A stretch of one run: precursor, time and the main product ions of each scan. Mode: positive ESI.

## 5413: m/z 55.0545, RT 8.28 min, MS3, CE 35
[50.4018,85]
[51.3199,100]
[52.0342,85]
[52.2459,93]
[52.3787,93]
[53.3349,86]

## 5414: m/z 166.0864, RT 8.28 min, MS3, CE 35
[54.6029,2]
[64.0447,2]
[79.0544,6]
[81.0576,3]
[92.4469,2]
[93.0578,4]
[96.0810,100]
[105.0718,2]
[106.0652,42]
[107.0726,23]
[120.0811,15]
[121.0895,5]
[122.0964,10]
[124.0757,34]
[148.0768,6]
[148.1864,2]
[166.0885,13]

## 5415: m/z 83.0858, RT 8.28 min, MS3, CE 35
[53.0392,11]
[55.0545,100]

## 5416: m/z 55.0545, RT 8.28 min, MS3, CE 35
[50.1632,71]
[50.4228,100]

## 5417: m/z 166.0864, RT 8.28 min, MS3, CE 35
[52.2091,4]
[81.0573,5]
[85.2333,4]
[96.0809,100]
[106.0652,23]
[107.0730,16]
[120.0807,12]
[121.0896,6]
[122.0969,8]
[124.0754,28]
[148.0736,4]
[148.1761,6]
[166.0869,6]

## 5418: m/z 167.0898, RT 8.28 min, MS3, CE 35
[59.4873,6]
[65.1485,6]
[66.3085,6]
[96.0810,100]
[97.0844,87]
[106.0648,38]
[107.0712,31]
[108.0770,13]
[120.0808,14]
[121.0854,16]
[122.0952,9]
[123.1006,10]
[124.0762,28]
[125.0795,27]
[147.2404,5]
[148.1596,7]
[149.0786,7]
[167.0918,10]

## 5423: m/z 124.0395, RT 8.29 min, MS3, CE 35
[78.0340,35]
[80.0495,54]
[96.0449,14]
[124.0393,100]

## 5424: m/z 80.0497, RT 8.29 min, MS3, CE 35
[53.0389,15]
[62.1601,3]
[80.0496,100]

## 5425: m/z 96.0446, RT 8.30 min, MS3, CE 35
[68.0498,15]
[78.0341,16]
[96.0446,100]

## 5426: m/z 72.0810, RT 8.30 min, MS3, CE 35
[55.0546,22]
[56.0499,23]
[57.0578,33]
[70.0660,14]
[72.0810,100]

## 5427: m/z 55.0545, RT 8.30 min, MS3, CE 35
[51.0513,100]

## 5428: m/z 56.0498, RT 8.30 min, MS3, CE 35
[51.4506,75]
[52.1536,82]
[52.6081,100]

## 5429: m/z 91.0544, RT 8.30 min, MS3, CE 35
[65.0389,41]
[91.0543,100]

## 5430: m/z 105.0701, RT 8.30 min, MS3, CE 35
[63.7611,87]
[72.9756,82]
[74.9269,100]

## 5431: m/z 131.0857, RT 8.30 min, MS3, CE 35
[50.6634,51]
[91.0549,100]
[125.9185,69]

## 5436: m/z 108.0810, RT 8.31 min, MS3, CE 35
[53.0390,4]
[65.0387,24]
[67.0544,25]
[77.0395,3]
[79.0546,22]
[80.0504,3]
[81.0704,10]
[93.0576,44]
[108.0810,100]

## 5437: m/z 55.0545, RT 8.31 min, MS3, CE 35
[51.1681,100]
[53.4777,77]

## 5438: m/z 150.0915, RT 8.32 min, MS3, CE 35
[55.0182,9]
[57.7994,3]
[79.3601,4]
[91.7488,4]
[94.0642,3]
[107.0736,9]
[108.0808,100]
[115.8037,4]
[122.0969,9]
[148.1818,4]
[150.0915,72]

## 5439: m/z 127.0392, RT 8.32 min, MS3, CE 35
[53.0391,9]
[109.0282,10]
[127.0391,100]

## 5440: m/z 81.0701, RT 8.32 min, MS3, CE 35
[52.0124,60]
[53.0391,100]
[66.8710,53]
[79.0550,99]

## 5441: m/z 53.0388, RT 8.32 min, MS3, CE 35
[51.0232,100]
[51.3708,69]

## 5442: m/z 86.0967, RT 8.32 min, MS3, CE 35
[51.1644,82]
[57.1409,84]
[58.7140,72]
[86.0970,100]

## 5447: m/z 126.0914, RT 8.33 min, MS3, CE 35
[90.7584,96]
[96.0269,100]
[105.2609,100]

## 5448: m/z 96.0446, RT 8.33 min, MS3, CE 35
[78.0341,39]
[80.6851,9]
[96.0445,100]

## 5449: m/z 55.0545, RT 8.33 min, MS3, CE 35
[50.2539,31]
[50.4489,36]
[50.8660,32]
[51.0234,100]
[53.4861,30]

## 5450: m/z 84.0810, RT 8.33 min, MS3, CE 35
[55.0545,6]
[56.0497,42]
[67.0544,3]
[82.0654,8]
[84.0810,100]

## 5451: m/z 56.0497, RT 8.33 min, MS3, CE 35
[51.5619,95]
[54.0023,100]

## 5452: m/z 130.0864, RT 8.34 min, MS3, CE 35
[52.4916,81]
[101.1152,100]

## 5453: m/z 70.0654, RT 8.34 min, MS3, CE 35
[54.8726,8]
[70.0653,100]

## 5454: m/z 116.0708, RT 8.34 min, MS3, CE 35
[76.7099,90]
[104.8854,100]

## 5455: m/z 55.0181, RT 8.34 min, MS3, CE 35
[54.4070,100]
[54.6012,98]

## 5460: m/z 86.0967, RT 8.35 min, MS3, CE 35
[69.0702,20]
[86.0966,100]

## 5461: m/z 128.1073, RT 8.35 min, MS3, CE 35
[110.7995,100]

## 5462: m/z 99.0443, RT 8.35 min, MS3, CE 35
[50.3615,73]
[57.8679,70]
[59.7249,80]
[62.0877,67]
[64.0593,69]
[65.7325,68]
[68.2808,73]
[68.8228,81]
[71.0381,77]
[72.8019,74]
[74.4290,73]
[74.5231,100]
[74.5323,85]
[81.2949,88]
[85.1722,90]
[85.2961,71]
[90.4208,72]
[90.9481,61]
[93.3794,77]
[93.8676,72]
[96.6474,91]

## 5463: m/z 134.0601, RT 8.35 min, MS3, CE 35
[52.3666,28]
[53.7099,27]
[55.6665,23]
[79.9535,26]
[90.2401,30]
[105.0350,25]
[106.0660,61]
[134.0600,100]

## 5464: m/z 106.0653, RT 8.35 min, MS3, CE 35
[70.4272,18]
[77.0392,65]
[79.0545,80]
[106.0656,100]

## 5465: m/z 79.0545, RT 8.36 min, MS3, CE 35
[51.0232,23]
[68.1148,17]
[77.0390,100]
[79.0546,42]

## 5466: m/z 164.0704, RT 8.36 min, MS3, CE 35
[50.8190,35]
[51.1836,37]
[58.7436,38]
[67.0373,35]
[68.7498,40]
[70.4175,36]
[70.9116,41]
[77.8038,42]
[84.3164,35]
[112.4913,36]
[117.6739,38]
[126.9350,36]
[133.4187,35]
[134.6662,35]
[136.0766,100]
[138.8550,36]
[147.3994,38]
[148.1880,38]
[151.0550,40]
[159.0191,40]
[159.4584,40]
[160.4488,40]

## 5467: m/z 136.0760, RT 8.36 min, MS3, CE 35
[51.8626,100]
[57.9012,95]

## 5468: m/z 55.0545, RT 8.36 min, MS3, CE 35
[50.3739,100]
[50.9833,91]
[52.3500,93]

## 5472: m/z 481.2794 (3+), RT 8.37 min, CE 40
[67.0546,12]
[83.0491,12]
[87.0444,40]
[89.0598,100]
[95.0858,33]
[119.0859,13]
[133.0863,30]
[133.1004,13]
[138.6013,11]
[143.0859,12]
[145.1016,21]
[157.1010,14]
[161.1329,16]
[171.1179,21]
[173.1329,14]
[178.2752,34]
[187.1501,16]
[469.9375,12]
[686.5396,11]
[1056.1812,15]
[1162.8008,11]
[1419.0636,13]

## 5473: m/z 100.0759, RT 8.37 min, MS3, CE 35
[55.0543,12]
[56.0498,42]
[100.0758,100]

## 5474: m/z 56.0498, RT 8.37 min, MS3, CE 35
[50.7558,49]
[53.3035,53]
[53.9475,48]
[56.0495,100]

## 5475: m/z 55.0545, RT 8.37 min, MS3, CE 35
[50.0675,100]
[50.5991,85]
[53.2885,88]

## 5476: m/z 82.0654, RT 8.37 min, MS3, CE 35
[55.0547,100]
[65.3716,73]
[82.0651,73]

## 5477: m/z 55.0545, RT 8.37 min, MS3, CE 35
[51.1472,100]
[52.4971,93]

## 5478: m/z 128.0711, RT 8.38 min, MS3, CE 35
[52.9401,76]
[55.2333,87]
[59.7803,86]
[67.9602,94]
[70.1402,81]
[74.8581,82]
[75.7686,85]
[79.1475,81]
[85.8545,95]
[86.0669,100]
[86.8114,80]
[89.3178,93]
[89.9388,85]
[92.7000,81]
[93.3387,87]
[97.2572,83]
[102.8570,92]
[104.8146,87]
[106.3840,87]
[112.9987,93]
[113.2300,88]
[119.7211,84]

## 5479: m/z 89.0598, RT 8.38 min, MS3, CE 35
[55.0913,100]

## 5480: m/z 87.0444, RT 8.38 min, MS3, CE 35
[51.3714,100]
[55.9782,84]
[57.9674,86]
[62.1793,87]
[69.2798,92]

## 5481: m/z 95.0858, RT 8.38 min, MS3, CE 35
[57.1314,92]
[62.7883,100]

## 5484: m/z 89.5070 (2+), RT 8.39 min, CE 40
[55.9348,18]
[59.8318,6]
[72.0445,8]
[72.0812,21]
[72.9373,100]
[77.9989,11]
[87.0045,9]
[93.5103,7]
[96.2346,6]
[99.9482,11]
[112.4222,8]
[113.9638,74]
[125.2644,7]
[134.7374,6]
[178.2742,10]
[178.2876,8]

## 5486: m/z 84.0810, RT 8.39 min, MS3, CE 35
[50.1878,74]
[50.3877,64]
[50.9780,76]
[51.5078,71]
[54.2140,68]
[55.6831,67]
[56.5802,73]
[57.2008,70]
[57.4771,65]
[58.2602,63]
[58.9453,79]
[59.9035,58]
[60.6311,66]
[61.3256,74]
[61.6237,74]
[62.0632,73]
[62.1170,68]
[65.2224,83]
[68.0179,71]
[76.7818,66]
[81.9535,100]

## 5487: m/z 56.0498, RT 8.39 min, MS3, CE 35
[50.9929,81]
[51.2697,72]
[51.5734,100]
[52.7414,98]
[52.8189,73]
[53.3070,81]

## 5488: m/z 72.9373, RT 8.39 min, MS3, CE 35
[55.9346,97]
[66.8757,50]
[70.0759,60]
[72.9373,100]

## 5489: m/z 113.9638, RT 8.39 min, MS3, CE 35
[50.9071,30]
[72.9375,100]
[99.6447,23]

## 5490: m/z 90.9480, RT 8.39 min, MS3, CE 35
[67.0525,66]
[72.9375,100]

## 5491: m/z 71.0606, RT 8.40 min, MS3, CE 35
[55.0295,41]
[56.0372,41]
[71.0606,100]

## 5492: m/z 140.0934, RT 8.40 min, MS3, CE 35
[71.0610,100]
[76.4792,58]
[79.3125,69]
[84.8130,65]
[140.0925,94]

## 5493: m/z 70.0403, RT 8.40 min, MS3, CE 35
[61.0180,100]

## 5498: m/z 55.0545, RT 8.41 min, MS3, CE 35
[50.6070,100]

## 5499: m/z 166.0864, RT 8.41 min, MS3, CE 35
[79.0547,4]
[79.3725,1]
[81.0580,3]
[82.0756,2]
[93.0573,3]
[94.0657,2]
[96.0809,100]
[105.0708,3]
[106.0653,46]
[107.0732,20]
[107.2171,2]
[120.0810,17]
[121.0888,5]
[122.0968,11]
[124.0759,29]
[148.0760,6]
[148.1780,3]
[154.0669,1]
[166.0887,13]

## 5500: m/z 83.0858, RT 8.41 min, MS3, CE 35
[55.0545,100]
[67.4883,9]

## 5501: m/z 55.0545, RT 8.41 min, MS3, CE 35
[50.9325,100]

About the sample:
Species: Homo sapiens
Instrument: Thermo Fusion Tribrid Orbitrap
Material: feces
Extract: 80% methanol with 0.1% formic acid
Sample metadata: treatment: defined diet; chromatography: Reversed phase; BEH C18 column (2.1 × 100 mm, 1.7 µm particle size; )
Study: Global profiling for human feces
